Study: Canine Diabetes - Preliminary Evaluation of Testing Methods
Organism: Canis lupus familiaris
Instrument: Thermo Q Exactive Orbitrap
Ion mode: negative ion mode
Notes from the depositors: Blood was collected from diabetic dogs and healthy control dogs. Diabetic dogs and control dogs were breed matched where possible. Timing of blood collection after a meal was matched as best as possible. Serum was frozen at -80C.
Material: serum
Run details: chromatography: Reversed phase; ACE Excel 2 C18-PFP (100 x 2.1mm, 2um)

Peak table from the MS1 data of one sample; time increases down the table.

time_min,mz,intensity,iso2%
10.05,164.9570,9.9e4,-
10.06,347.2438,2.5e5,-
10.06,186.0407,8.9e4,-
10.06,89.0240,1.8e5,-
10.06,243.0330,1.1e5,-
10.07,164.9272,5.1e5,-
10.07,146.9611,1.8e5,-
10.07,253.0175,1.3e5,-
10.07,304.9139,1.1e5,-
10.08,178.0509,2.2e5,-
10.08,405.1917,1.5e5,-
10.08,395.1629,1.2e5,32
10.08,310.9309,1.2e5,-
10.08,178.9489,1.0e5,-
10.09,415.1976,9.7e4,-
10.09,361.1404,9.3e4,-
10.09,357.1013,2.1e5,-
10.10,261.9848,1.0e5,-
10.11,211.1340,1.5e5,-
10.11,355.1398,1.4e5,-
10.11,163.0626,9.8e4,-
10.11,88.9877,4.6e5,-
10.12,180.9731,3.9e5,-
10.12,214.0262,1.1e5,-
10.12,170.9443,8.3e4,-
10.13,244.9947,5.0e5,-
10.13,232.9146,8.6e4,-
10.14,260.1138,8.2e4,-
10.14,186.0407,8.1e4,-
10.15,143.0352,9.5e4,-
10.17,276.1273,9.2e4,-
10.17,231.1001,7.7e4,-
10.18,163.1128,1.3e5,-
10.24,347.2438,1.9e5,-
10.24,498.2897,9.8e4,-
10.24,275.0231,1.1e5,-
10.25,159.1027,5.0e5,-
10.25,347.1532,1.0e5,-
10.27,187.0976,1.4e5,-
10.27,242.9433,5.2e5,-
10.27,143.1077,9.9e4,-
10.28,138.0197,2.7e5,-
10.29,319.1299,2.1e5,-
10.30,213.1132,1.9e5,-
10.31,244.9947,2.9e5,-
10.32,271.1550,1.1e5,-
10.33,225.1132,2.5e5,-
10.34,437.2157,4.2e5,4
10.34,405.2049,2.0e5,40
10.34,325.2020,8.5e4,-
10.34,427.1866,7.5e4,34
10.34,169.0866,1.5e5,-
10.35,232.9673,1.1e5,42
10.36,277.0726,2.1e5,-
10.37,306.9685,2.1e5,37
10.37,166.9243,1.7e5,-
10.39,375.1672,1.6e5,-
10.39,449.2757,1.3e5,-
10.41,88.9877,6.0e5,-
10.41,225.1132,2.6e5,-
10.41,88.0036,1.4e5,-
10.41,211.0977,1.0e5,-
10.42,427.1974,8.6e4,-
10.43,373.1688,2.2e5,-
10.44,229.0538,1.9e5,-
10.44,215.1287,5.5e5,-
10.44,223.0975,5.9e5,1
10.44,248.1291,5.0e5,-
10.46,405.1768,7.5e4,-
10.47,152.0466,1.0e5,-
10.47,449.2757,6.5e5,5
10.47,439.2467,2.0e5,37
10.47,429.2130,1.1e5,-
10.48,205.0618,3.0e5,-
10.48,98.0245,9.7e4,-
10.49,253.1080,4.1e5,-
10.51,227.1289,1.0e5,-
10.51,122.0361,2.4e5,-
10.51,136.0516,2.2e5,-
10.51,120.0568,1.4e5,-
10.51,134.0361,1.4e5,-
10.51,107.0250,1.2e5,-
10.51,125.0357,1.1e5,-
10.51,113.0355,9.5e4,-
10.51,111.0200,9.4e4,-
10.51,301.0720,8.8e4,-
10.51,95.0248,8.4e4,-
10.52,140.0466,1.0e5,-
10.52,108.0202,1.0e5,-
10.52,329.2332,1.1e5,-
10.53,353.2333,1.0e5,-
10.53,287.1399,3.5e5,-
10.53,661.3593,1.0e5,-
10.54,181.0870,4.8e5,-
10.55,310.1635,1.7e5,-
10.55,168.0302,6.2e5,-
10.55,173.1182,1.2e5,-
10.59,449.2756,5.9e5,5
10.59,439.2467,1.8e5,32
10.62,227.1288,2.1e5,-
10.64,169.0870,1.3e5,-
10.64,258.9157,8.2e4,-
10.65,187.0975,1.2e5,-
10.65,209.1182,9.5e4,-
10.65,236.1290,8.1e4,-
10.66,498.2894,3.2e5,8
10.68,218.0458,1.0e5,-
10.68,403.1121,9.2e4,-
10.68,254.0934,2.5e5,-
10.69,197.9631,1.0e5,-
10.70,115.0399,1.3e5,-
10.70,293.1394,4.0e5,-
10.72,193.0254,7.6e4,-
10.72,419.2648,1.1e5,-
10.73,375.1844,1.1e5,-
10.73,227.1289,1.5e5,-
10.75,225.1495,1.2e5,-
10.76,437.2155,1.4e5,-
10.77,659.3435,1.4e5,12
10.81,498.2895,4.6e5,8
10.81,119.9470,1.3e5,-
10.81,146.9661,1.1e5,-
10.81,129.9758,1.6e5,-
10.81,556.3253,9.9e4,-
10.82,104.9537,2.0e5,-
10.83,92.0250,3.3e5,-
10.83,110.0359,2.1e5,-
10.84,169.0870,8.7e4,-
10.86,223.9847,9.0e4,-
10.86,134.0071,2.6e5,-
10.86,265.0174,1.9e5,-
10.86,324.9033,1.8e5,-
10.86,179.9946,7.7e4,-
10.87,350.0690,9.2e4,-
10.87,82.9715,7.8e4,-
10.88,333.1451,1.2e5,-
10.88,155.8608,1.0e5,-
10.88,98.9954,8.2e4,-
10.88,434.1014,7.8e4,-
10.88,366.1142,6.2e5,2
10.88,276.1449,5.8e5,-
10.88,229.1445,3.8e5,-
10.88,157.0640,2.8e5,-
10.88,266.1164,2.4e5,-
10.88,326.1277,2.4e5,-
10.88,84.0811,2.3e5,-
10.88,376.0694,1.8e5,37
10.88,545.2391,1.8e5,-
10.88,428.0848,1.7e5,-
10.88,303.1348,1.3e5,-
10.88,356.0127,9.9e4,-
10.88,551.2556,2.3e5,-
10.88,736.3979,1.4e5,-
10.88,156.2694,1.1e5,-
10.88,730.3816,1.0e5,-
10.88,268.1132,8.4e4,-
10.89,328.1159,1.4e5,-
10.89,314.1839,8.8e4,-
10.89,358.0098,8.5e4,-
10.89,315.1175,3.9e5,-
10.89,163.0625,2.3e5,-
10.89,118.0411,1.0e5,-
10.89,175.0623,1.0e5,-
10.89,149.0469,9.8e4,-
10.89,133.0519,9.3e4,-
10.89,356.0861,8.7e4,-
10.90,109.0406,4.0e5,-
10.90,107.0361,2.8e5,-
10.90,145.0519,2.4e5,-
10.90,131.0363,1.8e5,-
10.90,130.0410,1.7e5,-
10.90,124.0517,1.6e5,-
10.90,148.0517,1.5e5,-
10.90,107.0442,1.2e5,-
10.90,121.0520,1.1e5,-
10.90,132.0568,9.2e4,-
10.90,375.1843,2.2e5,-
10.90,187.1339,1.8e5,-
10.93,309.1707,9.4e4,-
10.95,170.9442,8.2e4,-
10.95,397.2206,4.4e5,3
10.95,365.2098,2.1e5,28
10.95,166.0873,1.9e5,-
10.95,248.9603,1.8e5,-
10.97,129.9758,1.9e5,-
10.98,341.1425,1.3e5,-
10.99,92.9276,7.4e4,-
11.00,85.0039,6.0e5,-
11.00,229.1444,3.1e5,-
11.00,197.9631,1.0e5,-
11.03,92.0250,3.4e5,-
11.03,241.1444,8.4e4,-
11.03,183.0046,7.9e4,-
11.06,304.9139,8.1e4,-
11.06,229.1443,1.5e5,-
11.07,397.2205,4.5e5,3
11.07,449.2757,3.6e5,-
11.07,425.1818,2.1e5,-
11.08,365.2098,2.3e5,31
11.08,439.2468,1.4e5,-
